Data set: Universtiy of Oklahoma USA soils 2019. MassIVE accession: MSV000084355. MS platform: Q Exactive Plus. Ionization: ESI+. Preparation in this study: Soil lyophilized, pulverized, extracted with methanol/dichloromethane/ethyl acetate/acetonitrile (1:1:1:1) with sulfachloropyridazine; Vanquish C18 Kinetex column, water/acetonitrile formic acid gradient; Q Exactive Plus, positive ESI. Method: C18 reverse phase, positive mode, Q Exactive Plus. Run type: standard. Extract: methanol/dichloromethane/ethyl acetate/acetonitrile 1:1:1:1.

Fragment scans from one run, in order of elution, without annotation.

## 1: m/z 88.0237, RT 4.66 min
m/z  Relative
60.045  113
70.066  999
71.013  309

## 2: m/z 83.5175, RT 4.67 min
m/z  Relative
56.050  999
71.011  548
75.114  211

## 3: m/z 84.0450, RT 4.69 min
m/z  Relative
56.050  219
70.034  51
84.045  999

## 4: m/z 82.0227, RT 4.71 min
m/z  Relative
56.965  999
58.505  43
67.511  196
70.825  115
76.516  43
79.018  92

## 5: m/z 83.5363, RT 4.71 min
m/z  Relative
56.050  999
71.168  574

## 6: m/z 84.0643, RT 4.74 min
m/z  Relative
56.050  999

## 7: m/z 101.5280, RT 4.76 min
m/z  Relative
56.965  999
70.013  176
79.018  507
88.024  161

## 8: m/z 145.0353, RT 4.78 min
m/z  Relative
60.987  44
78.998  75
97.008  102
104.009  42
121.966  48
122.019  999
145.035  118

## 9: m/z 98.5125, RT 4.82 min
m/z  Relative
56.966  999

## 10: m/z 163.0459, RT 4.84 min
m/z  Relative
80.946  72
84.960  44
105.034  39
116.966  119
122.019  54
138.034  82
139.982  196
140.030  999
163.046  534

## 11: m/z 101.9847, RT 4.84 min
m/z  Relative
56.965  999
70.013  134
79.018  505
88.024  220

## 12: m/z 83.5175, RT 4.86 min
m/z  Relative
52.200  230
55.055  289
56.050  999
77.812  270

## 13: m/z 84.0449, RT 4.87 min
m/z  Relative
56.050  192
84.045  999

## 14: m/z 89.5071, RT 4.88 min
m/z  Relative
61.029  58
72.045  203
72.081  999
73.035  45

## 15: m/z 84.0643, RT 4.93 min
m/z  Relative
56.050  999

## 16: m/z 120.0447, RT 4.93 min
m/z  Relative
59.074  52
74.061  72
102.092  999
117.039  49
120.045  248

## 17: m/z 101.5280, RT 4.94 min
m/z  Relative
56.965  999
70.013  171
79.018  498
88.024  154

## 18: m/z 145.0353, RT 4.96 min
m/z  Relative
60.987  45
78.998  62
97.008  107
104.009  35
121.966  50
122.019  999
145.035  125

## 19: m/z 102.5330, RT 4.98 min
m/z  Relative
56.966  999
70.013  137
79.018  364
88.024  192

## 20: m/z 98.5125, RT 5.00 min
m/z  Relative
56.965  999

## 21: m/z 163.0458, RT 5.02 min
m/z  Relative
80.945  69
84.960  38
105.034  40
116.966  99
122.019  56
138.034  75
139.982  199
140.030  999
163.046  539

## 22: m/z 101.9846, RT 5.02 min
m/z  Relative
56.965  999
70.013  154
79.018  528
88.024  231

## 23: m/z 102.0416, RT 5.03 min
m/z  Relative
56.965  999
70.013  155
79.018  498
88.024  186

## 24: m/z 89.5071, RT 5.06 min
m/z  Relative
61.029  39
72.045  189
72.081  999

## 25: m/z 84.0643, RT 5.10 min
m/z  Relative
56.050  999
66.034  32
69.058  40

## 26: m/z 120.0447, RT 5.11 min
m/z  Relative
74.060  66
92.050  83
96.996  53
102.092  999
120.045  95

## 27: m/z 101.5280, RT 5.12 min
m/z  Relative
56.965  999
70.013  170
79.018  507
88.024  155

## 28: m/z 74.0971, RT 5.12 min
m/z  Relative
56.050  259
57.034  121
57.071  21
74.097  999

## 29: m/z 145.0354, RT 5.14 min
m/z  Relative
60.987  53
78.998  75
97.008  112
104.009  41
121.966  53
122.019  999
145.035  125

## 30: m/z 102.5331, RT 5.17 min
m/z  Relative
56.966  999
70.013  146
79.018  345
88.024  127
